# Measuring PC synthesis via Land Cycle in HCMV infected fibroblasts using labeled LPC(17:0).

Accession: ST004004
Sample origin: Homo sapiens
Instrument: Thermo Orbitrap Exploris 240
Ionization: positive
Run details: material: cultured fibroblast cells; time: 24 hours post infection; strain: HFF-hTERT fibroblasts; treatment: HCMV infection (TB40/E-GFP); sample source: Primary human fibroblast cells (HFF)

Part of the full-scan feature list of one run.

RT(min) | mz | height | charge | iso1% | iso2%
6.55 | 750.505 | 1.2e5 | - | - | -
6.55 | 946.578 | 1.0e5 | - | - | -
6.55 | 910.604 | 9.4e4 | - | - | -
6.55 | 917.514 | 7.9e4 | - | - | -
6.56 | 802.595 | 7.6e5 | - | - | -
6.56 | 890.575 | 3.5e5 | 1 | 47 | 22
6.56 | 895.531 | 2.1e5 | 1 | 68 | -
6.56 | 963.745 | 1.8e5 | 1 | 71 | -
6.56 | 466.259 | 1.5e5 | - | - | -
6.56 | 480.405 | 1.4e5 | - | - | -
6.56 | 952.594 | 1.3e5 | 1 | 59 | -
6.56 | 490.462 | 1.2e5 | - | - | -
6.56 | 698.629 | 7.9e4 | - | - | -
6.56 | 508.472 | 7.3e4 | - | - | -
6.56 | 629.554 | 7.0e4 | - | - | -
6.56 | 757.482 | 7.0e4 | - | - | -
6.57 | 463.378 | 5.1e5 | 1 | 26 | -
6.57 | 757.538 | 4.1e5 | - | - | -
6.57 | 445.368 | 3.1e5 | - | - | -
6.57 | 679.564 | 1.7e5 | - | - | -
6.57 | 924.270 | 1.6e5 | 1 | 53 | 64
6.57 | 613.519 | 1.3e5 | - | - | -
6.57 | 873.549 | 1.2e5 | - | - | -
6.57 | 684.458 | 1.2e5 | - | - | -
6.57 | 711.587 | 1.1e5 | - | - | -
6.57 | 764.578 | 1.0e5 | - | - | -
6.57 | 520.509 | 8.5e4 | - | - | -
6.57 | 662.512 | 8.0e4 | - | - | -
6.57 | 686.556 | 8.0e4 | - | - | -
6.57 | 831.696 | 6.7e4 | - | - | -
6.58 | 711.541 | 7.8e5 | 1 | 49 | 10
6.58 | 741.551 | 4.4e5 | 1 | 38 | -
6.58 | 655.635 | 1.8e5 | 1 | 60 | -
6.58 | 431.352 | 1.7e5 | 1 | 45 | -
6.58 | 1038.693 | 1.7e5 | 1 | 94 | -
6.58 | 1277.770 | 1.5e5 | 1 | 94 | -
6.58 | 1060.676 | 1.2e5 | - | - | -
6.58 | 650.512 | 1.0e5 | - | - | -
6.58 | 550.353 | 1.0e5 | - | - | -
6.58 | 492.426 | 7.2e4 | - | - | -
6.59 | 915.724 | 2.2e5 | 1 | 69 | -
6.59 | 830.495 | 2.0e5 | 1 | 52 | -
6.59 | 528.407 | 1.1e5 | - | - | -
6.59 | 830.591 | 1.1e5 | - | - | -
6.59 | 788.475 | 1.0e5 | - | - | -
6.59 | 751.508 | 8.2e4 | - | - | -
6.59 | 856.464 | 6.8e4 | - | - | -
6.60 | 818.591 | 5.1e5 | 1 | 46 | 19
6.60 | 803.599 | 4.6e5 | - | - | -
6.60 | 536.504 | 4.3e5 | 1 | 37 | -
6.60 | 580.577 | 2.0e5 | - | - | -
6.60 | 423.214 | 2.0e5 | - | - | -
6.60 | 761.516 | 1.9e5 | - | - | -
6.60 | 1255.789 | 1.6e5 | 1 | 65 | -
6.60 | 365.305 | 1.4e5 | - | - | -
6.60 | 842.590 | 1.4e5 | 1 | 77 | -
6.60 | 576.497 | 1.3e5 | 1 | 51 | -
6.60 | 554.514 | 1.2e5 | - | - | -
6.60 | 446.371 | 1.0e5 | - | - | -
6.60 | 442.296 | 1.0e5 | - | - | -
6.60 | 738.624 | 1.0e5 | - | - | -
6.60 | 517.447 | 8.4e4 | - | - | -
6.60 | 460.306 | 8.3e4 | - | - | -
6.60 | 274.274 | 8.0e4 | - | - | -
6.60 | 806.495 | 7.9e4 | - | - | -
6.60 | 788.614 | 7.1e4 | - | - | -
6.60 | 812.541 | 7.1e4 | - | - | -
6.60 | 498.399 | 7.1e4 | - | - | -
6.60 | 569.366 | 6.5e4 | - | - | -
6.61 | 883.531 | 7.5e5 | 1 | 61 | -
6.61 | 601.519 | 6.2e5 | 1 | 37 | -
6.61 | 548.504 | 4.9e5 | 1 | 49 | -
6.61 | 881.513 | 4.9e5 | 1 | 54 | -
6.61 | 808.512 | 4.3e5 | 1 | 55 | -
6.61 | 469.365 | 3.9e5 | 1 | 43 | -
6.61 | 823.546 | 3.7e5 | 1 | 56 | 17
6.61 | 905.513 | 2.5e5 | 1 | 56 | -
6.61 | 875.498 | 1.4e5 | - | - | -
6.61 | 400.181 | 1.3e5 | - | - | -
6.61 | 943.483 | 1.1e5 | - | - | -
6.61 | 1260.802 | 1.0e5 | - | - | -
6.61 | 846.531 | 8.6e4 | 1 | 64 | -
6.61 | 917.595 | 8.1e4 | - | - | -
6.61 | 782.535 | 7.9e4 | - | - | -
6.62 | 794.492 | 2.8e5 | 1 | 48 | -
6.62 | 949.502 | 1.1e5 | - | - | -
6.62 | 442.228 | 1.0e5 | - | - | -
6.62 | 534.488 | 9.0e4 | - | - | -
6.62 | 448.270 | 8.7e4 | - | - | -
6.62 | 784.464 | 6.5e4 | - | - | -
6.63 | 736.491 | 3.3e5 | 1 | 55 | -
6.63 | 938.669 | 1.8e5 | 1 | 69 | -
6.63 | 825.583 | 1.4e5 | - | - | -
6.63 | 811.482 | 1.1e5 | - | - | -
6.63 | 572.437 | 9.1e4 | - | - | -
6.63 | 551.503 | 8.8e4 | - | - | -
6.64 | 916.591 | 1.7e5 | - | - | -
6.64 | 758.472 | 1.3e5 | - | - | -
6.66 | 490.228 | 9.3e4 | - | - | -
6.66 | 508.472 | 8.4e4 | - | - | -
6.66 | 1461.864 | 7.3e4 | - | - | -
6.67 | 717.526 | 6.9e5 | - | - | -
6.67 | 738.549 | 6.2e5 | 1 | 53 | -
6.67 | 716.565 | 5.1e5 | 1 | 38 | -
6.67 | 266.284 | 3.4e5 | - | - | -
6.67 | 1209.783 | 3.4e5 | 1 | 82 | 38
6.67 | 734.571 | 2.9e5 | 1 | 44 | -
6.67 | 698.557 | 2.8e5 | 1 | 40 | -
6.67 | 764.522 | 2.4e5 | 1 | 42 | -
6.67 | 834.528 | 2.3e5 | - | - | -
6.67 | 782.495 | 1.9e5 | - | - | -
6.67 | 1231.765 | 1.8e5 | 1 | 77 | -
6.67 | 1455.905 | 6.8e4 | - | - | -
6.68 | 688.491 | 5.3e5 | 1 | 49 | -
6.68 | 710.473 | 1.7e5 | 1 | 43 | -
6.68 | 800.520 | 1.1e5 | - | - | -
6.68 | 513.507 | 1.1e5 | - | - | -
6.68 | 734.472 | 9.6e4 | - | - | -
6.68 | 489.415 | 9.6e4 | - | - | -
6.68 | 788.522 | 9.5e4 | - | - | -
6.68 | 503.356 | 7.5e4 | - | - | -
6.68 | 801.587 | 7.1e4 | - | - | -
6.69 | 760.513 | 3.2e5 | - | - | -
6.69 | 871.698 | 2.1e5 | 1 | 84 | -
6.69 | 404.207 | 1.8e5 | - | - | -
6.69 | 975.515 | 1.3e5 | - | - | -
6.69 | 586.452 | 9.9e4 | - | - | -
6.69 | 422.217 | 9.0e4 | - | - | -
6.69 | 419.243 | 8.8e4 | - | - | -
6.69 | 542.426 | 6.4e4 | - | - | -
6.70 | 766.537 | 5.8e5 | - | - | -
6.70 | 343.014 | 3.4e5 | - | - | -
6.70 | 712.492 | 2.8e5 | 1 | 58 | -
6.70 | 820.508 | 2.5e5 | - | - | -
6.70 | 699.256 | 1.5e5 | - | - | -
6.70 | 419.262 | 1.2e5 | - | - | -
6.70 | 969.498 | 1.0e5 | - | - | -
6.71 | 907.529 | 7.5e5 | 1 | 60 | -
6.71 | 357.013 | 7.3e5 | 1 | 25 | -
6.71 | 715.575 | 7.1e5 | - | - | -
6.71 | 401.075 | 6.9e5 | 1 | 29 | 28
6.71 | 466.141 | 5.7e5 | 1 | 21 | -
6.71 | 964.685 | 4.1e5 | - | - | -
6.71 | 864.641 | 4.1e5 | 1 | 43 | -
6.71 | 441.225 | 3.4e5 | - | - | -
6.71 | 433.082 | 3.2e5 | - | - | -
6.71 | 878.648 | 3.0e5 | 1 | 57 | -
6.71 | 512.504 | 2.9e5 | - | - | -
6.71 | 324.986 | 2.9e5 | - | - | -
6.71 | 209.117 | 2.7e5 | - | - | -
6.71 | 886.622 | 2.4e5 | 1 | 59 | -
6.71 | 715.508 | 2.2e5 | - | - | -
6.71 | 299.062 | 1.5e5 | - | - | -
6.71 | 461.115 | 1.5e5 | - | - | -
6.71 | 786.564 | 9.6e4 | - | - | -
6.71 | 479.320 | 9.3e4 | - | - | -
6.72 | 342.017 | 6.1e5 | - | - | -
6.72 | 489.146 | 4.6e5 | - | - | -
6.72 | 371.065 | 4.3e5 | - | - | -
6.72 | 225.043 | 4.2e5 | - | - | -
6.72 | 342.997 | 3.4e5 | - | - | -
6.72 | 638.656 | 2.8e5 | - | - | -
6.72 | 901.515 | 2.7e5 | - | - | -
6.72 | 447.099 | 2.6e5 | - | - | -
6.72 | 449.114 | 2.5e5 | - | - | -
6.72 | 355.070 | 2.1e5 | - | - | -
6.72 | 698.255 | 2.0e5 | - | - | -
6.72 | 671.601 | 2.0e5 | - | - | -
6.72 | 736.585 | 2.0e5 | - | - | -
6.72 | 772.548 | 1.7e5 | - | - | -
6.72 | 357.049 | 1.3e5 | - | - | -
6.73 | 1235.799 | 8.0e5 | 1 | 84 | 34
6.73 | 766.563 | 6.1e5 | 1 | 53 | -
6.73 | 1257.780 | 2.9e5 | 1 | 90 | -
6.73 | 651.535 | 2.8e5 | - | - | -
6.73 | 892.591 | 2.2e5 | - | - | -
6.73 | 761.220 | 1.9e5 | - | - | -
6.73 | 737.559 | 1.2e5 | - | - | -
6.74 | 733.547 | 8.9e5 | - | - | -
6.74 | 933.546 | 6.8e5 | 1 | 72 | -
6.74 | 716.578 | 3.5e5 | - | - | -
6.74 | 795.550 | 2.8e5 | - | - | -
6.74 | 776.520 | 1.9e5 | - | - | -
6.74 | 723.593 | 1.4e5 | - | - | -
6.75 | 743.541 | 7.2e5 | 1 | 20 | -
6.75 | 721.461 | 3.6e5 | - | - | -
6.75 | 484.269 | 3.3e5 | - | - | -
6.75 | 612.183 | 3.3e5 | - | - | -
6.75 | 520.363 | 2.7e5 | - | - | -
6.75 | 912.565 | 2.1e5 | - | - | -
6.76 | 931.528 | 8.4e5 | - | - | -
6.76 | 762.504 | 5.9e5 | - | - | -
6.76 | 632.528 | 5.5e5 | - | - | -
6.76 | 661.528 | 4.8e5 | - | - | -
6.76 | 784.584 | 3.7e5 | - | - | -
6.76 | 447.347 | 3.1e5 | - | - | -
6.76 | 760.585 | 2.7e5 | - | - | -
6.76 | 790.537 | 2.4e5 | - | - | -
6.77 | 398.335 | 2.3e5 | - | - | -
6.78 | 721.548 | 6.8e5 | - | - | -
6.79 | 988.685 | 8.0e5 | - | - | -
6.79 | 1612.115 | 7.4e5 | 1 | 59 | -
6.79 | 829.045 | 5.0e5 | - | - | -
6.79 | 532.448 | 4.6e5 | - | - | -
6.79 | 665.530 | 4.5e5 | - | - | -
6.79 | 714.563 | 3.9e5 | - | - | -
6.79 | 1428.123 | 3.6e5 | - | - | -
6.79 | 828.610 | 2.9e5 | - | - | -
6.79 | 624.236 | 2.9e5 | - | - | -
6.80 | 723.049 | 7.6e5 | 2 | 126 | -
6.80 | 1179.826 | 6.5e5 | 2 | 95 | -
6.80 | 1052.709 | 5.7e5 | 1 | 101 | -
6.80 | 1076.843 | 5.6e5 | 2 | 100 | -
6.80 | 371.265 | 5.6e5 | - | - | -
6.81 | 743.586 | 5.8e5 | - | - | -
6.81 | 801.692 | 5.2e5 | - | - | -
6.81 | 520.509 | 4.6e5 | - | - | -
6.81 | 771.619 | 4.2e5 | - | - | -
6.82 | 682.561 | 7.9e5 | - | - | -
6.82 | 536.400 | 4.5e5 | - | - | -
6.82 | 757.043 | 4.0e5 | - | - | -
6.83 | 794.547 | 6.2e5 | - | - | -
6.83 | 918.606 | 4.9e5 | - | - | -
6.83 | 897.546 | 4.5e5 | - | - | -
6.83 | 1283.795 | 4.2e5 | 1 | 84 | -
6.84 | 572.488 | 5.7e5 | - | - | -
6.84 | 654.554 | 2.2e5 | - | - | -
6.85 | 484.269 | 3.6e5 | - | - | -
6.86 | 935.562 | 7.8e5 | 1 | 61 | -
6.86 | 616.541 | 5.3e5 | - | - | -
6.86 | 252.269 | 4.1e5 | - | - | -
6.86 | 664.491 | 3.8e5 | - | - | -
6.86 | 750.507 | 3.7e5 | - | - | -
6.86 | 447.347 | 3.6e5 | - | - | -
6.86 | 702.507 | 2.6e5 | - | - | -
6.86 | 726.505 | 2.1e5 | - | - | -
6.86 | 404.207 | 2.0e5 | - | - | -
6.86 | 548.467 | 1.5e5 | - | - | -
6.87 | 653.550 | 4.8e5 | - | - | -
6.87 | 688.491 | 1.5e5 | - | - | -
6.89 | 854.570 | 3.0e5 | - | - | -
6.89 | 688.527 | 1.7e5 | - | - | -
6.90 | 727.038 | 4.6e5 | 2 | 59 | -
6.90 | 341.269 | 2.9e5 | - | - | -
6.90 | 717.526 | 2.7e5 | - | - | -
6.90 | 820.508 | 2.0e5 | - | - | -
6.92 | 796.507 | 8.2e5 | 1 | 44 | -
6.92 | 532.470 | 7.5e5 | - | - | -
6.92 | 811.530 | 5.2e5 | - | - | -
6.92 | 399.178 | 4.4e5 | - | - | -
6.92 | 502.352 | 2.1e5 | - | - | -
6.93 | 859.529 | 6.6e5 | - | - | -
6.93 | 766.596 | 5.6e5 | 1 | 45 | -
6.93 | 611.608 | 4.6e5 | - | - | -
6.93 | 413.266 | 3.6e5 | - | - | -
6.93 | 804.610 | 3.3e5 | - | - | -
6.93 | 651.567 | 2.9e5 | - | - | -
6.93 | 1272.802 | 2.6e5 | - | - | -
6.93 | 536.485 | 2.2e5 | - | - | -
6.93 | 727.512 | 1.5e5 | - | - | -
6.94 | 785.513 | 6.4e5 | - | - | -
6.94 | 624.236 | 2.7e5 | - | - | -
6.94 | 828.610 | 2.7e5 | - | - | -
6.94 | 786.529 | 2.6e5 | - | - | -
6.94 | 832.509 | 2.5e5 | 1 | 77 | -
6.95 | 1249.815 | 7.3e5 | 1 | 81 | 35
6.95 | 751.572 | 6.8e5 | 1 | 37 | -
6.95 | 880.508 | 4.8e5 | - | - | -
6.95 | 568.362 | 1.7e5 | - | - | -
6.97 | 830.570 | 9.0e5 | - | - | -
6.97 | 764.640 | 7.2e5 | - | - | -
6.97 | 759.563 | 7.2e5 | - | - | -
6.97 | 668.618 | 3.3e5 | - | - | -
6.97 | 569.477 | 2.7e5 | - | - | -
6.97 | 612.183 | 2.6e5 | - | - | -
6.97 | 520.363 | 2.4e5 | - | - | -
6.98 | 693.613 | 6.1e5 | 1 | 41 | -
6.98 | 714.507 | 5.9e5 | 1 | 37 | -
6.98 | 767.538 | 4.3e5 | - | - | -
6.98 | 798.564 | 2.7e5 | - | - | -
6.99 | 702.588 | 6.5e5 | - | - | -
6.99 | 829.556 | 3.6e5 | - | - | -
6.99 | 607.433 | 3.5e5 | - | - | -
6.99 | 613.515 | 3.3e5 | - | - | -
7.00 | 385.347 | 7.8e5 | - | - | -
7.00 | 818.570 | 7.1e5 | - | - | -
7.00 | 549.487 | 5.9e5 | - | - | -
7.00 | 834.525 | 5.5e5 | 1 | 56 | -
7.00 | 741.053 | 4.2e5 | - | - | -
7.00 | 724.570 | 4.1e5 | - | - | -
7.00 | 786.503 | 4.0e5 | - | - | -
7.00 | 839.514 | 3.6e5 | - | - | -
7.00 | 894.606 | 3.5e5 | - | - | -
7.01 | 755.038 | 8.2e5 | - | - | -
7.01 | 770.509 | 7.4e5 | 1 | 70 | -
7.01 | 890.655 | 4.9e5 | - | - | -
7.01 | 386.350 | 3.6e5 | - | - | -
7.03 | 760.220 | 4.6e5 | - | - | -
7.03 | 1440.894 | 4.4e5 | - | - | -
7.04 | 739.572 | 6.7e5 | - | - | -
7.04 | 678.543 | 6.3e5 | - | - | -
7.04 | 419.315 | 3.1e5 | - | - | -
7.05 | 762.601 | 8.9e5 | 1 | 45 | -
7.05 | 677.583 | 8.3e5 | 1 | 47 | -
7.05 | 792.610 | 5.5e5 | - | - | -
7.05 | 285.298 | 4.1e5 | - | - | -
7.05 | 719.630 | 4.0e5 | - | - | -
7.06 | 990.701 | 8.2e5 | - | - | -
7.06 | 1643.111 | 7.0e5 | - | - | -
7.06 | 637.625 | 6.4e5 | - | - | -
7.06 | 1621.126 | 6.1e5 | - | - | -
7.07 | 1488.893 | 8.0e5 | 1 | 77 | -
7.10 | 394.223 | 8.9e5 | - | - | -
7.10 | 512.504 | 7.9e5 | - | - | -
7.10 | 777.547 | 7.7e5 | - | - | -
7.10 | 418.259 | 5.7e5 | - | - | -
7.10 | 478.316 | 4.6e5 | - | - | -
7.10 | 575.503 | 4.3e5 | - | - | -
7.10 | 209.117 | 4.1e5 | - | - | -
7.11 | 376.212 | 6.8e5 | - | - | -
7.11 | 856.584 | 4.2e5 | - | - | -
7.12 | 703.549 | 3.6e5 | - | - | -
7.13 | 1523.086 | 5.8e5 | - | - | -
7.13 | 484.269 | 4.3e5 | - | - | -
7.14 | 1498.083 | 7.5e5 | - | - | -
7.14 | 1280.855 | 7.4e5 | 1 | 96 | -
7.14 | 655.565 | 5.9e5 | - | - | -
7.14 | 915.593 | 5.5e5 | - | - | -
7.14 | 860.540 | 5.4e5 | - | - | -
7.14 | 768.044 | 4.7e5 | - | - | -
7.14 | 786.581 | 4.1e5 | - | - | -
7.14 | 370.303 | 3.7e5 | - | - | -
7.14 | 398.335 | 3.3e5 | - | - | -
7.14 | 615.538 | 3.2e5 | - | - | -
7.15 | 800.580 | 7.0e5 | - | - | -
7.15 | 1472.069 | 7.0e5 | - | - | -
7.15 | 1474.083 | 4.8e5 | - | - | -
7.15 | 493.408 | 3.9e5 | - | - | -
7.16 | 554.514 | 8.4e5 | - | - | -
7.16 | 1516.132 | 7.4e5 | 1 | 109 | -
7.16 | 404.207 | 4.4e5 | - | - | -
7.16 | 802.559 | 4.0e5 | - | - | -
7.17 | 822.524 | 5.1e5 | - | - | -
7.17 | 1499.090 | 4.0e5 | - | - | -
7.18 | 714.543 | 6.7e5 | 1 | 51 | -
7.18 | 710.512 | 4.7e5 | - | - | -
7.18 | 796.526 | 4.5e5 | - | - | -
7.18 | 925.578 | 4.4e5 | - | - | -
7.18 | 1541.133 | 4.0e5 | - | - | -
7.20 | 913.577 | 7.5e5 | - | - | -
7.20 | 812.518 | 6.5e5 | 1 | 68 | -
7.20 | 632.569 | 5.4e5 | - | - | -
7.22 | 848.539 | 7.2e5 | - | - | -
7.22 | 892.599 | 5.2e5 | - | - | -
7.22 | 611.184 | 4.4e5 | - | - | -
7.23 | 1335.852 | 7.5e5 | - | - | -
7.24 | 1357.832 | 7.2e5 | 1 | 78 | -
7.24 | 842.627 | 6.8e5 | - | - | -
7.24 | 854.567 | 6.7e5 | 1 | 51 | -
7.24 | 891.680 | 4.1e5 | - | - | -
7.24 | 1337.857 | 2.7e5 | - | - | -
7.25 | 765.561 | 8.7e5 | - | - | -
7.25 | 1581.103 | 6.8e5 | - | - | -
7.25 | 1556.087 | 6.6e5 | 1 | 87 | -
7.25 | 1602.085 | 4.4e5 | - | - | -
7.25 | 726.505 | 4.0e5 | - | - | -
7.25 | 1548.102 | 3.2e5 | 1 | 131 | -
7.25 | 798.528 | 2.8e5 | - | - | -
7.25 | 394.347 | 2.2e5 | - | - | -
7.26 | 967.633 | 5.6e5 | - | - | -
7.26 | 1524.099 | 5.4e5 | 1 | 80 | -
7.26 | 1604.098 | 3.1e5 | 1 | 109 | -
7.26 | 625.518 | 3.1e5 | - | - | -
7.27 | 698.512 | 6.6e5 | - | - | -
7.27 | 962.677 | 4.7e5 | 1 | 75 | -
7.28 | 1580.101 | 7.5e5 | - | - | -
7.28 | 1578.073 | 7.3e5 | 1 | 74 | -
7.28 | 415.037 | 6.7e5 | - | - | -
7.28 | 826.596 | 4.5e5 | - | - | -
7.28 | 1080.742 | 4.4e5 | - | - | -
7.28 | 540.535 | 3.0e5 | - | - | -
7.29 | 685.204 | 7.2e5 | - | - | -
7.29 | 675.515 | 6.6e5 | - | - | -
7.29 | 606.554 | 5.4e5 | - | - | -
7.29 | 868.642 | 4.1e5 | - | - | -
7.29 | 1289.842 | 4.0e5 | - | - | -
7.29 | 1582.112 | 3.7e5 | - | - | -
7.30 | 754.592 | 7.9e5 | - | - | -
7.30 | 526.292 | 5.5e5 | - | - | -
7.30 | 1603.096 | 3.9e5 | - | - | -
7.30 | 696.493 | 3.6e5 | - | - | -
7.31 | 728.604 | 7.5e5 | - | - | -
7.31 | 802.535 | 5.3e5 | - | - | -
7.32 | 736.529 | 6.9e5 | 1 | 61 | -
7.32 | 285.298 | 3.9e5 | - | - | -
7.32 | 624.236 | 3.9e5 | - | - | -
7.32 | 738.539 | 3.3e5 | - | - | -
7.33 | 1251.830 | 6.9e5 | 1 | 107 | -
7.33 | 413.266 | 4.0e5 | - | - | -
7.33 | 858.525 | 3.6e5 | - | - | -
